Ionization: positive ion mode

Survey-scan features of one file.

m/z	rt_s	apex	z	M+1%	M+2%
834.909	94	2.5e4	-	-	-
811.442	94	2.4e4	-	-	-
551.353	94	2.2e4	-	-	-
405.201	94	2.0e4	-	-	-
570.326	94	2.0e4	-	-	-
1080.888	94	1.8e4	-	-	-
1126.044	94	1.8e4	-	-	-
829.391	94	1.8e4	-	-	-
153.998	94	1.7e4	-	-	-
818.368	94	1.5e4	-	-	-
1102.775	94	1.4e4	-	-	-
810.844	94	1.4e4	-	-	-
154.997	94	1.3e4	-	-	-
1495.822	94	1.3e4	-	-	-
378.025	94	1.2e4	-	-	-
265.948	94	9.3e3	-	-	-
405.180	94	9.3e3	-	-	-
235.176	96	4.6e4	1	28	-
269.947	96	1.8e4	-	-	-
1116.062	96	1.2e4	-	-	-
223.499	98	8.9e3	-	-	-
235.183	101	2.5e4	-	-	-
154.001	101	1.3e4	-	-	-
810.339	103	5.6e4	2	79	-
810.957	103	3.7e4	-	-	-
1115.557	103	3.0e4	-	-	-
834.409	103	2.9e4	-	-	-
154.001	103	2.7e4	-	-	-
405.461	103	2.6e4	-	-	-
541.282	103	2.5e4	-	-	-
269.948	103	2.5e4	-	-	-
307.989	103	2.3e4	-	-	-
1102.635	103	1.9e4	1	27	-
609.314	103	1.7e4	-	-	-
811.943	103	1.6e4	-	-	-
811.460	103	1.5e4	-	-	-
810.477	103	1.2e4	2	93	-
829.894	103	1.2e4	-	-	-
609.220	103	1.1e4	-	-	-
608.267	103	1.1e4	-	-	-
154.999	103	1.1e4	-	-	-
1361.717	103	1.0e4	-	-	-
642.275	103	1.0e4	-	-	-
812.922	103	9.7e3	-	-	-
1217.520	103	9.6e3	-	-	-
626.345	103	9.5e3	-	-	-
154.002	103	8.7e3	-	-	-
304.641	120	5.8e4	-	-	-
1360.760	120	4.9e4	2	115	-
405.196	120	3.1e4	2	35	-
304.634	120	3.0e4	2	31	-
1114.552	120	2.7e4	1	84	-
641.271	120	2.7e4	-	-	-
405.447	120	2.6e4	-	-	-
1101.620	120	2.4e4	1	78	-
551.352	120	2.1e4	-	-	-
304.646	120	1.9e4	-	-	-
376.034	120	1.8e4	-	-	-
405.460	120	1.8e4	-	-	-
626.279	120	1.7e4	-	-	-
377.041	120	1.7e4	1	35	77
405.451	120	1.6e4	-	-	-
570.325	120	1.6e4	2	93	-
153.998	120	1.5e4	-	-	-
313.992	120	1.4e4	-	-	-
834.909	120	1.4e4	-	-	-
657.266	120	1.3e4	-	-	-
818.369	120	1.3e4	2	73	-
405.201	120	1.3e4	-	-	-
579.270	120	1.3e4	-	-	-
154.997	120	1.2e4	-	-	-
626.344	120	1.1e4	-	-	-
1120.729	120	1.1e4	-	-	-
154.999	120	1.0e4	-	-	-
304.629	120	9.5e3	-	-	-
203.096	120	9.4e3	-	-	-
117.589	120	8.7e3	-	-	-
810.341	122	2.1e4	2	114	-
405.209	122	1.7e4	-	-	-
1116.057	122	1.4e4	-	-	-
818.898	122	1.3e4	2	52	-
154.998	122	9.1e3	-	-	-
265.953	137	3.0e4	-	-	-
309.004	141	5.7e4	-	-	-
235.179	141	3.9e4	-	-	-
307.989	148	1.1e4	-	-	-
540.612	150	5.4e4	3	70	-
811.376	150	4.0e4	-	-	-
1360.760	150	3.5e4	-	-	-
405.196	150	2.8e4	-	-	-
153.998	150	1.5e4	-	-	-
377.041	150	1.5e4	-	-	-
612.289	150	1.5e4	-	-	-
811.901	150	1.4e4	-	-	-
1080.887	150	1.3e4	-	-	-
561.843	150	1.0e4	-	-	-
812.423	157	3.9e4	-	-	-
810.958	157	3.6e4	-	-	-
380.032	157	3.3e4	-	-	-
811.458	157	1.7e4	-	-	-
